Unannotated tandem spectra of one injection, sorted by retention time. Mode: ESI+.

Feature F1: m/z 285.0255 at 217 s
> 50 % | 108.046, 156.013
≤ 15 % | 92.051, 93.055, 109.050, 122.097, 130.018, 132.017, 157.017, 158.009, 184.080, 239.178

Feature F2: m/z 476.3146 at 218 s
> 50 % | 133.087, 177.113
15–50 % | 459.290
≤ 15 % | 119.083, 120.083, 129.107, 134.092, 136.077, 185.069, 200.132, 221.142, 230.118, 239.153, 283.180

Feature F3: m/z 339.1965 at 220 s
> 50 % | 196.099
15–50 % | 136.078, 197.084
≤ 15 % | 126.093, 137.064, 151.076, 163.090, 164.073, 175.126, 181.099, 182.080, 194.121, 221.132, 229.159

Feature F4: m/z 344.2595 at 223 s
> 50 % | 185.167
15–50 % | 199.184, 213.160, 245.190
≤ 15 % | 100.078, 110.071, 132.103, 183.154, 186.168, 192.075, 229.105, 229.156, 231.173, 327.175

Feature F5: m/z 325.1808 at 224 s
> 50 % | 136.078, 164.073
≤ 15 % | 122.063, 126.092, 137.080, 165.077, 182.084, 183.088, 323.203

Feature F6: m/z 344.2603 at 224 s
> 50 % | 185.167
15–50 % | 213.161, 231.174, 245.191
≤ 15 % | 132.105, 164.110, 168.094, 184.137, 186.173, 187.146, 204.068, 235.093, 239.077, 262.115

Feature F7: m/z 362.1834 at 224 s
> 50 % | 107.051, 169.052
15–50 % | 104.110, 110.075, 120.082, 128.079, 164.071, 171.118, 183.071, 201.127, 263.142, 331.105, 336.118, 360.194

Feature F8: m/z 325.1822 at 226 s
> 50 % | 136.078, 164.074
15–50 % | 182.083
≤ 15 % | 122.062, 124.076, 126.094, 137.080, 165.077, 222.112

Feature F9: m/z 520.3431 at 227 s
> 50 % | 133.088, 177.116
15–50 % | 503.313
≤ 15 % | 129.108, 134.090, 136.077, 143.120, 175.103, 201.122, 221.141, 247.117, 265.165, 283.183, 504.324

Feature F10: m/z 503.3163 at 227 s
> 50 % | 133.090
15–50 % | 120.079, 129.105, 132.102, 134.091, 136.080, 149.062, 173.136, 177.115, 201.127, 202.128, 215.143, 233.149, 501.277

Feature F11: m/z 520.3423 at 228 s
> 50 % | 133.087, 177.115
15–50 % | 129.102, 131.070, 221.141, 247.115, 503.310, 517.282
≤ 15 % | 120.083, 134.090, 143.119, 175.099, 229.161, 274.114

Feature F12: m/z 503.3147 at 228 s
> 50 % | 133.088, 136.077, 177.112
15–50 % | 110.073, 133.064, 143.118, 169.099, 169.134, 201.121, 227.105, 259.110, 279.140, 314.126, 347.168

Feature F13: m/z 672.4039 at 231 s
> 50 % | 187.074, 199.183, 242.153, 243.138, 260.163, 315.135, 428.218, 672.401
15–50 % | 159.078, 227.181, 284.204, 347.166, 541.304, 669.301

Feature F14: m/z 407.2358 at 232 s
> 50 % | 120.083, 196.148, 197.130
15–50 % | 129.067, 129.105, 136.080, 141.067, 152.111, 166.088, 198.134, 214.157, 249.126, 309.026, 327.035

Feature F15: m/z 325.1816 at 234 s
> 50 % | 136.078, 164.073
15–50 % | 108.082, 126.095, 137.065, 139.037, 182.084, 183.092, 223.152, 224.146
≤ 15 % | 110.074, 120.085, 157.102, 180.104

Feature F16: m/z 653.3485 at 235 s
> 50 % | 653.348
≤ 15 % | 116.076, 120.083, 170.089, 188.103, 215.144, 231.109, 243.134, 290.136, 341.186, 366.133, 366.207, 446.226, 634.239

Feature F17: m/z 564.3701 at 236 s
> 50 % | 133.088, 177.114
15–50 % | 221.142, 547.339
≤ 15 % | 120.083, 131.073, 175.099, 178.116, 180.104, 265.168, 309.199, 459.288, 548.346, 564.369

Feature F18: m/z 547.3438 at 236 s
> 50 % | 133.089
15–50 % | 177.115
≤ 15 % | 131.071, 134.092, 175.096, 179.117, 180.100, 207.108, 221.138, 243.137, 250.080, 261.140, 291.110, 399.124

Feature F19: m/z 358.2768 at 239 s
> 50 % | 199.184
15–50 % | 120.082, 131.048, 137.067, 140.072, 146.061, 166.087, 180.103, 185.075, 200.187, 217.099, 245.193, 246.151, 254.156

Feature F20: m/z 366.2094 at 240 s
> 50 % | 173.131
15–50 % | 120.083, 168.104, 194.110, 215.124, 229.068, 239.144, 364.183
≤ 15 % | 129.102, 130.070, 150.125, 166.090, 195.120, 364.228

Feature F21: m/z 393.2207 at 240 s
> 50 % | 120.083, 200.142
15–50 % | 129.104, 130.064, 133.065, 136.078, 141.106, 155.118, 174.091, 180.105, 183.112, 191.035, 391.192, 391.228

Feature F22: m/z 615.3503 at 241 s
> 50 % | 167.085, 185.097, 201.128, 203.142, 280.172, 387.233
15–50 % | 157.100, 173.131, 229.125, 292.102, 298.183, 369.226, 388.234, 395.197

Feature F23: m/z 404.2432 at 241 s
> 50 % | 120.083, 187.110, 207.118, 215.107
15–50 % | 130.091, 144.082, 147.115, 162.092, 188.075, 196.139, 208.120, 235.112, 260.203, 263.109

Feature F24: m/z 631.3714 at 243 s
> 50 % | 133.089, 155.074
15–50 % | 99.046, 111.046, 125.061, 173.085, 175.101, 177.116, 199.102, 245.117, 261.144, 331.176, 629.334, 631.364

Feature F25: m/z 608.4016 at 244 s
> 50 % | 133.089, 177.116
15–50 % | 591.371
≤ 15 % | 131.073, 134.094, 175.100, 178.117, 221.142, 265.173, 292.100, 309.197, 353.223, 592.375, 608.400

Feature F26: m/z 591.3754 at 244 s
> 50 % | 133.088, 177.116
15–50 % | 131.074, 287.140
≤ 15 % | 130.053, 134.094, 136.076, 175.102, 185.174, 197.129, 221.146, 251.106, 315.138, 328.153

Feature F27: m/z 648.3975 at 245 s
> 50 % | 133.088
15–50 % | 111.047, 131.076, 155.075, 173.086, 175.102, 177.115, 243.132, 287.153, 375.205, 499.286, 631.363, 632.384, 646.282

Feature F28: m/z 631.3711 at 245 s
> 50 % | 629.330
15–50 % | 129.104, 133.090, 155.075, 159.091, 187.108, 200.146, 229.126, 229.154, 245.121, 268.145, 272.168, 316.147, 432.113

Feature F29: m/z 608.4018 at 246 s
> 50 % | 133.090, 177.116
15–50 % | 221.143, 292.103, 591.375
≤ 15 % | 134.091, 175.101, 201.091, 205.103, 265.168, 325.154, 592.385, 606.326, 608.408

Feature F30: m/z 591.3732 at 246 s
> 50 % | 133.089
15–50 % | 120.084, 126.095, 136.081, 159.095, 177.116, 180.107, 200.137, 219.149, 231.113, 261.082, 273.102, 375.159, 589.305

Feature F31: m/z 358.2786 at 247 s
> 50 % | 199.185
15–50 % | 117.075, 120.082, 126.096, 137.062, 161.083, 165.072, 168.106, 171.124, 224.149, 227.179, 245.191, 246.197, 356.218

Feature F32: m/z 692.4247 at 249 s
> 50 % | 133.089, 155.075, 177.116, 675.397
15–50 % | 99.046, 134.092, 173.085, 239.153, 261.137, 287.155, 305.164, 692.420
≤ 15 % | 349.195, 676.397

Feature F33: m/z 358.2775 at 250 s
> 50 % | 99.044, 100.995, 145.021, 161.069, 189.045, 233.074, 282.121
15–50 % | 120.082, 152.071, 183.084, 194.082, 199.184, 207.061, 251.082

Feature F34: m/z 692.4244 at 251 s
> 50 % | 133.089, 177.115
15–50 % | 99.047, 111.047, 125.064, 137.061, 155.074, 175.099, 199.101, 213.129, 675.398, 692.429
≤ 15 % | 331.183, 349.196

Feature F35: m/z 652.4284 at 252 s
> 50 % | 133.089, 177.115, 182.084
15–50 % | 164.074, 183.089, 635.397
≤ 15 % | 131.073, 165.078, 175.102, 221.143, 307.172, 329.164, 636.403, 652.433

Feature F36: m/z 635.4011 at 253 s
> 50 % | 133.089, 164.075, 182.085, 291.177, 309.188
15–50 % | 177.114, 180.102, 183.087, 183.161, 310.193, 315.144, 318.164, 331.173, 347.164

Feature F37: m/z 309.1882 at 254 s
> 50 % | 261.108
15–50 % | 126.093, 166.089, 262.110, 307.114
≤ 15 % | 96.047, 136.078, 138.094, 164.074, 167.065, 233.108, 263.116, 291.176, 309.189

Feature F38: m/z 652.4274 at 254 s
> 50 % | 164.075, 182.085
15–50 % | 133.088, 136.079, 165.082, 177.117, 183.088, 307.173, 331.169
≤ 15 % | 180.107, 343.173, 344.180, 347.165, 635.397

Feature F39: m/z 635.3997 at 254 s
> 50 % | 164.074, 182.085, 291.177, 309.187
15–50 % | 126.094, 136.077, 180.110, 183.091, 184.091, 292.180, 310.190, 315.137, 347.161, 633.268

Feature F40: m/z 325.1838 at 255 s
> 50 % | 136.079, 164.075
≤ 15 % | 126.094, 137.082, 165.078, 182.085

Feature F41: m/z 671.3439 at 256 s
> 50 % | 347.166
15–50 % | 182.086, 348.168
≤ 15 % | 120.083, 136.079, 163.037, 164.074, 183.090, 201.121, 204.067, 302.154, 347.219, 349.171, 359.225

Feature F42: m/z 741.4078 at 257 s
> 50 % | 741.409
≤ 15 % | 111.050, 136.079, 164.074, 177.112, 178.121, 180.106, 182.084, 186.099, 244.129, 299.173, 721.422

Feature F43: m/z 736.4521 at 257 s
> 50 % | 133.089, 177.115
15–50 % | 111.046, 125.063, 155.074, 173.086, 175.098, 719.431, 720.426
≤ 15 % | 99.049, 180.104, 287.154, 349.198, 736.455

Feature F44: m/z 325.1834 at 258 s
> 50 % | 164.074
15–50 % | 136.079
≤ 15 % | 108.084, 110.061, 120.082, 122.061, 126.093, 138.088, 165.078, 180.108, 182.084, 183.088, 183.116, 211.077

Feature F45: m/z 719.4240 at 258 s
> 50 % | 717.388
15–50 % | 99.046, 133.091, 155.076, 156.083, 164.074, 177.115, 182.084, 199.111, 229.122, 244.110
≤ 15 % | 111.043, 136.079, 217.115

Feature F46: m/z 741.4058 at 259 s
> 50 % | 741.405
≤ 15 % | 136.078, 180.106, 213.133, 243.087, 291.154, 317.144, 320.080, 339.183, 390.682, 395.156, 414.233, 487.259, 498.274

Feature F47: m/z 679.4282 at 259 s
> 50 % | 343.174
15–50 % | 133.090, 344.177
≤ 15 % | 136.082, 172.075, 177.116, 263.138, 293.197, 322.144, 345.179, 347.170, 510.237, 511.244, 512.256

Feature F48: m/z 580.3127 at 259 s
> 50 % | 276.126
15–50 % | 180.106
≤ 15 % | 132.080, 181.111, 258.113, 277.128, 278.129, 324.151, 580.315

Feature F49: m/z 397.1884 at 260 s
> 50 % | 190.092, 351.182
15–50 % | 118.069, 164.075, 352.183
≤ 15 % | 117.073, 130.068, 131.076, 144.084, 146.100, 162.095, 191.094, 353.184, 397.187

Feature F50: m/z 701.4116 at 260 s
> 50 % | 701.411
15–50 % | 397.184
≤ 15 % | 159.105, 173.086, 188.073, 215.145, 220.152, 229.154, 277.120, 351.179, 352.180, 398.183, 697.388, 698.369

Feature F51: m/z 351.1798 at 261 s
> 50 % | 196.101
15–50 % | 136.078, 175.126, 190.093, 197.104, 351.184
≤ 15 % | 108.079, 120.103, 132.085, 137.088, 178.130, 180.108, 193.137, 334.218

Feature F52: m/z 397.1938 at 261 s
> 50 % | 190.093, 351.184
15–50 % | 118.069, 164.075, 191.095, 352.184
≤ 15 % | 91.057, 117.073, 130.069, 131.076, 144.085, 146.100, 162.095, 353.186

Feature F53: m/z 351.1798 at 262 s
> 50 % | 196.101
15–50 % | 164.073, 175.125, 190.090
≤ 15 % | 110.070, 118.068, 122.066, 163.090, 191.093, 263.094, 283.150, 331.179, 334.226, 351.177

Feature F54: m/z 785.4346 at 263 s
> 50 % | 785.435
≤ 15 % | 133.089, 136.078, 155.077, 177.119, 180.106, 213.130, 310.103, 351.180, 352.190, 397.187, 398.192, 502.255, 783.409

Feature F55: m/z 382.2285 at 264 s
> 50 % | 122.069, 133.089, 177.118, 180.106, 251.079, 380.255
15–50 % | 120.084, 136.081, 148.078, 155.074, 181.105, 195.056, 233.076, 240.120

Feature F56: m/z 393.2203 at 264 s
> 50 % | 190.091, 351.178
15–50 % | 118.068, 164.074
≤ 15 % | 91.057, 117.073, 120.082, 130.068, 131.076, 132.083, 144.084, 146.099, 162.095, 235.114

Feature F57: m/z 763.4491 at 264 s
> 50 % | 397.182, 761.415
15–50 % | 133.094, 155.076, 166.094, 168.108, 180.107, 190.086, 203.072, 230.084, 351.183, 398.192, 413.253
≤ 15 % | 243.128

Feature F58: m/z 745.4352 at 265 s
> 50 % | 745.436
≤ 15 % | 129.101, 133.090, 177.117, 180.107, 351.176, 397.183, 419.173, 422.216, 578.247, 725.464, 741.390, 742.404, 743.398

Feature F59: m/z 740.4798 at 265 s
> 50 % | 133.088
15–50 % | 131.072, 175.102, 177.116, 221.142, 723.459, 740.477
≤ 15 % | 134.091, 178.119, 309.201, 353.227, 397.179, 724.463, 738.333

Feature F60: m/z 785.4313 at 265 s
> 50 % | 785.431
≤ 15 % | 171.118, 180.106, 201.133, 202.055, 258.119, 293.198, 344.186, 351.180, 398.176, 480.198, 511.274, 525.119, 783.341

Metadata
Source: Homo sapiens
MS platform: maXis
Study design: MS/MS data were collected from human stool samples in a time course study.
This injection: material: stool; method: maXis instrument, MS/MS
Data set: Human Stool Study from Human Stool
Keywords: Human, Time Course, Stool
